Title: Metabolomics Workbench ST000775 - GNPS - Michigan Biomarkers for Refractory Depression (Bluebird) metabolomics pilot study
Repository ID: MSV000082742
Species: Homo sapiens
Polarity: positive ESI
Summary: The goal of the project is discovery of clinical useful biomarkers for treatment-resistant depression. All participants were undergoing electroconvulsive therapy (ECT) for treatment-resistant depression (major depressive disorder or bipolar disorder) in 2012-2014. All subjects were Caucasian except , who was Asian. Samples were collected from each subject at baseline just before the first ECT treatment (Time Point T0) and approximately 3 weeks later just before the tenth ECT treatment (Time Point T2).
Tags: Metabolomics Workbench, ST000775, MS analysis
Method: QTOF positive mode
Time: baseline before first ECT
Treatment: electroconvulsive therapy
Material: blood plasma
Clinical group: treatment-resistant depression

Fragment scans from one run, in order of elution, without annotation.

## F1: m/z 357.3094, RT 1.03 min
59.0625 90
91.0552 15
105.0682 8
105.0773 4
117.0668 8
155.0837 10
179.0871 7
191.0805 15
210.1237 6
218.1093 15
233.1314 63
233.1535 4
236.9638 4
236.9812 4
275.0432 9
297.2219 5
340.1418 100
357.3077 24

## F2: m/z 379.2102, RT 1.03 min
59.0634 15
71.0998 8
73.0645 11
145.1263 8
149.0197 41
149.0372 28
154.9334 23
196.9413 28
214.9532 100
232.9703 10
256.9674 43
256.9938 29
258.9483 59
258.9699 32
260.9441 21
280.0890 33
280.1030 31
319.0002 18

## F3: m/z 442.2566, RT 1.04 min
60.0682 7
83.0878 11
100.1107 100
135.0986 3
271.1588 12
321.1299 9
327.2826 13
337.9610 9
337.9825 7
378.3313 42
381.9856 9
389.3283 21
407.2524 14
407.2951 5
425.2403 10
425.3407 5
442.2610 86

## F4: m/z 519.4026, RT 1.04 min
86.0942 5
104.1060 18
125.0031 13
184.0734 100
185.0733 51
195.0343 6
195.0564 4
398.9779 15
501.3141 40
501.3395 4
501.3855 4
502.2209 17
517.6672 4

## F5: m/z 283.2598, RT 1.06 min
96.9494 16
102.9690 35
114.9623 100
116.9664 11
117.9779 7
149.1348 6
160.1227 6
162.9921 17
163.0243 17
171.0230 44
171.0605 8
195.0371 23
196.0412 22
223.0394 12
223.0858 7
227.0832 14
265.2113 13
266.2205 12

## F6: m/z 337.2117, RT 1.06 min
59.0637 22
172.9940 5
174.9196 4
201.0445 35
216.9497 16
216.9959 2
277.0255 11
279.0926 100
320.1383 7

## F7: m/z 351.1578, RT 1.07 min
59.0658 7
133.0271 8
189.0796 18
193.0633 86
202.0817 5
203.0855 9
221.0594 10
221.1055 10
231.0755 29
233.0579 17
249.0882 16
259.0682 5
259.0816 31
277.0863 100
334.1019 9
334.2587 15

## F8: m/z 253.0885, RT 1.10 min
59.0629 42
88.9371 3
114.9533 4
116.9678 63
134.9794 6
152.9884 3
195.0353 100
253.0905 16

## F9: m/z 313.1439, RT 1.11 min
59.0636 7
91.0544 62
118.0917 4
119.0868 3
149.0224 100
205.0855 20
205.1002 7
239.0601 9
239.0787 6
253.0612 14

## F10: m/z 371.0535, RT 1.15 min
59.0630 64
116.9678 45
195.0368 52
252.9560 17
268.2592 13
275.2666 4
289.1578 18
293.0044 14
329.0062 5
371.0552 100

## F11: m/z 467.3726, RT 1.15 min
95.0808 6
119.0832 2
163.1601 8
177.1625 10
201.1584 8
263.0181 13
265.1384 3
279.2274 7
291.2314 10
319.2369 4
347.1495 40
395.3316 8
407.1510 8
413.3393 64
431.3528 100
449.3520 94

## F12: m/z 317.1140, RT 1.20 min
57.0713 1
83.0858 2
98.9798 3
136.9371 2
137.1304 2
196.9072 3
196.9203 5
196.9471 3
246.2254 3
256.9638 45
282.2469 6
282.2686 7
299.2363 3
300.2653 16
317.1152 100

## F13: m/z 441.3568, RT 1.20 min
59.0628 13
100.1306 10
116.9734 22
145.0981 12
153.0049 29
260.9669 11
339.3297 24
364.1961 51
377.3382 100
381.0139 19
383.3169 20
387.3347 39
405.3337 13
405.3427 37
423.3217 27
424.2631 34
424.3282 41
441.3559 70

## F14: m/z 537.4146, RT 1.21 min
107.0847 10
184.0800 12
239.0148 8
259.0702 42
279.1180 12
279.2319 25
367.2601 19
372.9346 19
389.3463 22
399.3154 10
435.1960 20
484.3737 24
501.3793 22
502.3952 90
519.3981 49
520.2456 86
520.3978 17
537.4125 100

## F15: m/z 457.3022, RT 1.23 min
59.0625 80
156.1431 10
195.0346 21
232.9916 55
256.9524 8
279.2273 17
301.1371 44
314.9876 100
337.1986 85
343.2452 19
386.3015 10
396.9787 61
396.9989 20
397.0085 56
397.1545 92
397.2244 82
457.3040 77

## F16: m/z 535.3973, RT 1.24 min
59.0618 1
171.0952 1
195.0374 14
223.1632 2
256.9647 6
339.2470 28
366.2716 3
414.9295 4
414.9517 6
431.1446 2
464.3614 5
464.3713 4
475.2891 4
482.3597 3
500.3517 2
500.3760 13
518.4067 7
535.3916 100

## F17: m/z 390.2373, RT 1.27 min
57.0729 11
114.9557 3
116.9679 57
117.9717 17
134.9800 6
159.0106 4
195.0352 89
196.0397 96
196.1191 4
222.1177 4
306.1767 35
329.9623 21
344.3290 5
354.0498 3
355.2352 6
372.0550 40
373.3068 9
390.2376 100

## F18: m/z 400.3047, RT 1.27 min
88.0715 7
89.0619 5
121.0593 11
165.0916 7
199.0748 14
200.0774 5
209.1147 15
256.9571 9
271.1576 100
300.1621 23
300.9926 11
318.1272 7
339.9657 33
339.9766 5
342.0792 5
383.2790 93
383.3122 31
400.3019 62

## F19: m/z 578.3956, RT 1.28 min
184.0734 27
395.1018 3
451.1581 4
451.1686 2
502.3299 6
520.3381 100
561.2727 5
578.3965 5

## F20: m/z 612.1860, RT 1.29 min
100.1100 4
223.0486 16
223.0689 7
247.2047 3
271.1970 7
279.1134 35
335.1775 4
355.0623 8
509.1946 2
539.0909 47
552.3654 8
577.4683 3
595.1527 100
595.1786 11
595.1977 36
595.4229 5
612.1838 61

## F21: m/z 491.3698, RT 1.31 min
59.0621 2
166.0553 9
184.0705 5
195.0394 20
305.2682 8
473.3503 26
473.3725 52
489.7766 11
491.3625 100

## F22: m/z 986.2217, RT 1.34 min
598.1616 10
792.1891 100
986.2278 17

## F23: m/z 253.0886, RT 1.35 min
59.0630 32
88.9369 2
114.9518 2
116.9687 68
134.9781 6
195.0364 100
253.0877 8

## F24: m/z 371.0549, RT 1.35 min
59.0619 30
95.0517 9
101.0611 11
114.9477 4
116.9707 36
129.0533 6
159.0224 75
195.0358 65
211.0610 8
215.0828 36
251.0069 10
268.2683 12
271.1516 7
311.0057 5
329.0012 10
329.0126 12
354.2300 10
371.0573 100

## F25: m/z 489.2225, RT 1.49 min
59.0624 21
100.1156 6
105.0703 4
195.0360 8
207.1264 2
209.1241 6
237.0830 5
390.2417 4
392.3718 3
409.3860 7
418.3611 2
418.3741 3
429.0188 3
429.1335 2
429.1714 2
429.2387 5
454.3792 3
489.2272 100

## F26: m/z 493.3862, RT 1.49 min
100.1093 12
128.0597 11
195.0327 36
238.9955 45
307.0972 18
308.1109 26
345.2375 18
363.1734 22
364.1666 47
391.3605 9
413.3222 64
420.2280 37
433.0278 42
433.3685 18
439.3644 41
475.3670 44
475.3850 17
476.3084 100

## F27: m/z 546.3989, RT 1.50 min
89.0602 3
104.1072 4
121.0655 3
124.9997 5
133.0850 5
165.0915 3
177.1125 3
184.0733 100
209.1187 2
247.2045 5
291.2306 9
335.2592 4
403.2331 12
426.1576 2
528.3445 12
529.3682 60

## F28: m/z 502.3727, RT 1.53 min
89.0604 2
121.0645 3
133.0873 4
165.0912 3
177.1109 2
209.1175 2
247.2043 4
291.2318 8
313.2772 2
315.1782 1
319.2798 1
335.2557 2
359.2057 17
361.2710 14
443.2670 3
484.2815 8
485.3454 44
502.3699 100

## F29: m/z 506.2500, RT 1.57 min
104.1087 4
105.0717 35
119.0475 3
121.0665 3
195.0362 5
244.0559 2
249.1093 14
249.1194 4
293.1069 4
365.2646 66
369.1506 4
369.1717 8
383.1455 4
383.1578 4
471.3406 2
489.1941 2
489.2266 100
489.3419 5

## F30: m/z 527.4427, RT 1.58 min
59.0631 25
104.1045 2
133.0856 1
184.0712 2
217.0246 2
327.1970 3
328.1971 3
386.2724 2
425.1523 1
426.1469 3
467.1752 2
467.2004 5
492.4030 1
497.7823 2
507.3339 1
510.2754 2
510.4118 4
527.4382 100

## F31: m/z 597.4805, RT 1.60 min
59.0631 16
104.1066 8
184.0711 16
185.0774 7
195.0318 5
431.1868 5
476.2325 4
479.2473 10
480.3385 5
496.3291 6
497.3392 23
498.3432 61
518.3242 12
534.2896 6
535.2910 42
537.2871 6
580.1690 7
597.4794 100

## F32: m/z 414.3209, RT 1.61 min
71.0875 5
85.1022 6
89.0606 4
121.0651 11
133.0862 7
147.0803 3
149.0984 4
165.0922 15
177.1044 4
209.1168 10
232.9792 4
271.1551 95
291.2295 5
294.0011 3
354.0194 6
379.3137 5
397.2482 4
397.2934 100

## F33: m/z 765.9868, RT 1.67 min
104.1076 6
459.2458 32
459.2761 3
518.3216 100
765.9944 12

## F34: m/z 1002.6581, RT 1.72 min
104.1083 2
184.0743 1
459.2439 1
478.3275 2
496.3406 13
497.3374 2
510.3612 1
518.3200 12
519.3211 1
534.2961 9
536.2919 1
616.1674 1
674.3307 1
755.0006 1
910.5318 1
991.6719 21
999.4785 1
1002.6550 100

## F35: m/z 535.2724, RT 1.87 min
59.0626 23
104.1048 4
119.0853 4
184.0695 5
195.0343 8
232.9791 8
256.9741 10
339.2443 2
339.2820 3
405.9767 2
414.9512 9
475.2106 11
476.2774 2
499.3754 3
517.3834 5
518.2720 5
518.3965 4
535.2775 100

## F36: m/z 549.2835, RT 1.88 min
59.0627 11
86.0955 1
184.0719 10
185.0791 1
195.0384 3
232.9801 1
355.2171 1
355.2842 1
435.1696 4
445.2198 2
457.1418 1
489.2396 2
489.2905 1
490.2488 3
493.2177 2
513.3199 1
531.3824 1
549.2853 100

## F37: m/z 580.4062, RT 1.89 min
184.0725 12
504.3425 6
522.3557 100
580.4076 14

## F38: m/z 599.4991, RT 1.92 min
59.0626 7
319.1952 100
337.2065 9
599.4916 41

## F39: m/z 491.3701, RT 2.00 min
117.0093 5
147.0219 4
165.0322 10
183.0418 15
211.1316 4
229.0013 48
379.1076 9
435.1671 100
491.3696 22

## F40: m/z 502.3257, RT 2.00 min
86.0985 2
104.1084 5
146.9823 1
399.2339 2
443.2509 52
443.2836 2
459.2325 3
459.2529 12
467.3836 1
485.3301 2
502.3242 100

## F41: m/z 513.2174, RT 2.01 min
104.1075 3
105.1116 3
184.0714 11
185.0775 6
186.0771 4
187.0801 2
232.9854 12
319.1942 13
432.3908 5
453.2935 3
457.1501 100
460.3877 5
478.3930 4
495.3496 10
496.4044 4
513.2197 94

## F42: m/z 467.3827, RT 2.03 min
59.0627 34
191.1906 2
195.0380 3
195.0523 2
217.1982 2
250.1881 2
273.0198 3
276.2802 3
292.2426 3
325.2284 2
404.3527 18
414.3423 13
432.3283 2
432.3539 12
450.3375 2
450.3685 14
450.3878 2
467.3840 100

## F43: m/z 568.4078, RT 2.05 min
104.1075 4
184.0728 15
492.3428 7
510.3545 100
568.4022 11

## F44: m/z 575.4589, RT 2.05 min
59.0634 92
139.1083 12
149.1008 26
195.0474 55
251.0013 8
445.3185 34
471.1909 23
474.2610 12
515.2341 36
533.3391 49
543.4109 49
543.4388 12
557.4398 100
557.4684 69

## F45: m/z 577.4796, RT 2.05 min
163.1411 5
184.0786 4
195.0306 5
434.1481 4
461.4052 2
473.2519 2
478.2092 3
517.3555 8
523.4662 4
541.4256 2
541.4501 3
541.4730 3
542.3718 10
559.4662 7
560.3291 5
560.3676 3
560.4127 5
577.4778 100

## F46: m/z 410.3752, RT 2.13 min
59.0628 29
71.0874 3
113.1347 2
115.0748 2
149.0229 43
151.0755 3
152.0816 2
165.0917 2
167.0341 4
177.0912 2
178.0961 2
261.1479 3
279.1594 4
375.2576 2
392.3222 3
393.2288 13
393.3215 3
410.3726 100

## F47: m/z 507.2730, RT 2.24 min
147.0210 9
148.0235 3
321.0277 25
322.0316 24
336.1800 3
377.0909 46
378.0946 75
433.1548 10
434.1561 54
490.2200 100

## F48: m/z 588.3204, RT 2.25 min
83.0869 1
100.1130 16
244.9985 1
321.0293 1
377.0915 5
433.1527 39
588.3199 100

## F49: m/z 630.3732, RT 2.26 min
59.0630 3
100.1140 7
119.0856 9
133.0654 3
263.1294 4
279.2328 2
397.2125 2
465.2328 7
504.9722 3
531.0217 2
531.2492 7
531.2771 12
548.3500 4
571.3270 4
613.3611 3
613.5090 4
628.3471 2
630.3806 100

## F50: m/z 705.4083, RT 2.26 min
217.0177 30
455.1372 21
511.1962 100
705.4165 15

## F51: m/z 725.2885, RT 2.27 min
116.9682 6
184.0711 2
195.0373 48
217.0122 5
237.0823 100
291.1678 4
427.0158 4
429.0437 2
469.0704 5
531.2413 5
531.2820 4
531.3356 21
665.1982 18

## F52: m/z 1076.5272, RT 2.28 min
433.1508 10
588.3223 100
819.5408 4
820.5410 6
820.5883 2
1016.6157 4
1016.6523 2
1076.5125 14

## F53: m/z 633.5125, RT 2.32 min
295.1917 2
377.1962 12
453.1801 3
551.4355 3
573.4122 100
591.4269 9
616.1750 2

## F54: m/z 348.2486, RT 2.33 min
113.0621 11
270.9569 2
295.2207 13
313.2791 6
331.2839 6
348.2534 100

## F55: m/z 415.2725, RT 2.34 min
295.1949 100
313.2053 17
355.2178 28

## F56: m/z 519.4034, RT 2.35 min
147.0215 2
239.1677 6
295.2001 4
301.2140 6
321.0316 3
321.2339 2
322.0287 2
325.1641 2
377.0901 5
378.0972 5
433.1541 4
459.1964 13
460.2418 4
460.2589 2
501.4108 4
502.2183 7
502.2493 5
519.3973 100

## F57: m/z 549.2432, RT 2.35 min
148.8880 2
232.9818 26
250.9918 5
293.0036 11
295.2000 3
429.1377 3
445.3342 2
489.2208 100
489.3206 3
507.2321 6

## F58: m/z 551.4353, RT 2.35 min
59.0635 3
184.0751 2
295.1933 100
313.2036 18
491.2257 15
533.4565 3
549.6693 3
551.4312 82

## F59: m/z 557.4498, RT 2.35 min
195.0356 3
217.0140 2
259.1339 2
301.2119 100
363.2763 6
373.1067 3
374.1024 8
437.1315 3
437.2059 25
455.2024 4
495.3370 7
497.2261 7
504.4182 4
522.3958 4
522.4263 3
522.4490 3
540.4141 3
557.4461 60

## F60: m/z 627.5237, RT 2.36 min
59.0612 52
59.0663 35
59.0731 12
195.0319 15
217.0114 61
296.2570 36
310.9765 46
433.1924 33
433.3466 54
507.3497 35
567.1477 37
567.2973 50
567.3544 87
574.4697 100
592.4603 13
609.4247 52
610.2995 52
617.4854 78

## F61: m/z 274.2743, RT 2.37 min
95.1008 2
233.0135 8
256.2633 1
257.1769 8
257.2352 14
257.2697 4
274.2708 100

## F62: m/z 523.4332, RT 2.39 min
59.0661 15
83.0891 6
104.1074 19
184.0731 100
185.0754 23
195.0358 19
217.0175 24
319.2645 24
407.4064 20
443.4077 14
455.1384 21
463.1761 79
469.3843 7
505.3380 82
505.4065 45
505.4319 60
506.2596 7
523.4269 90

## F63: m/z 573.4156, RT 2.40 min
152.1355 2
195.0356 36
217.0258 9
256.9590 2
317.1704 3
379.2242 4
453.1841 100
471.1866 13
471.2052 4
513.1979 2
513.2147 2
513.2331 5
513.3217 7
513.3466 3
537.4274 6
554.3170 5
555.4308 5
555.4686 10

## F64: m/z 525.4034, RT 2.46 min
86.0980 5
104.1084 23
105.1109 6
125.0005 7
166.0631 2
184.0742 100
185.0772 32
258.1119 3
342.3091 8
448.2932 3
507.3642 56
523.6941 5

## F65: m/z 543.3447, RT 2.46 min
59.0641 1
86.1004 2
104.1078 9
162.9471 4
184.0731 1
192.9660 1
240.0963 1
316.9546 2
341.3020 3
341.3241 3
447.2081 2
447.2925 2
459.2247 5
503.2556 2
506.2919 3
506.3602 16
513.8048 7
543.3455 100

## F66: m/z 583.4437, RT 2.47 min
104.1079 3
184.0734 12
185.0767 3
195.0362 3
371.0533 3
507.3633 7
524.3687 13
525.3745 100

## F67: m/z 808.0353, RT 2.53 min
104.1069 3
487.2798 28
546.3533 100
547.3602 6
614.1780 8
808.0367 19

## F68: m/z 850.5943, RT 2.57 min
104.1088 2
465.2348 27
487.2801 22
487.3094 5
509.2586 3
546.3523 100
568.2605 2
568.3334 18
656.3956 4
656.4211 3
656.4396 4
667.4389 3
790.4983 4
791.4438 7
791.4653 4
792.4839 2
847.8791 4

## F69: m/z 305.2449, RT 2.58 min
59.0662 7
69.0351 5
94.0653 4
111.0921 100
111.1246 5
113.0581 66
114.0639 49
116.9735 5
123.1134 5
147.0847 9
175.0698 30
175.0866 15
185.0251 21
200.1732 14
249.1527 5
287.2493 9
287.2565 9
288.1690 13

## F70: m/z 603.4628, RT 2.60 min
321.2097 100
339.2223 13
603.4617 74

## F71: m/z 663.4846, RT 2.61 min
184.0741 2
321.2106 100
322.2087 4
339.2198 13
381.2365 11
603.4669 96

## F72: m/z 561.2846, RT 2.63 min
59.0623 16
319.2392 3
321.1856 2
321.2150 5
321.2496 2
367.2873 3
403.2126 1
421.1960 2
441.1474 2
441.1619 8
456.9722 2
479.1996 8
501.1839 5
501.2900 2
543.4410 2
544.4219 2
559.5124 3
561.2852 100

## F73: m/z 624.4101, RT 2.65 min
59.0628 20
184.0741 8
185.0798 4
221.0843 5
444.3709 3
503.2615 4
504.2331 8
504.2514 3
525.3768 8
560.3865 4
561.4777 5
562.3183 11
562.3555 6
564.1657 4
564.2443 14
607.4310 3
607.4855 15
624.4163 100

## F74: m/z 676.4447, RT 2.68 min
184.0745 21
557.1612 3
616.1786 78
618.4714 3
659.2856 8
676.4539 100
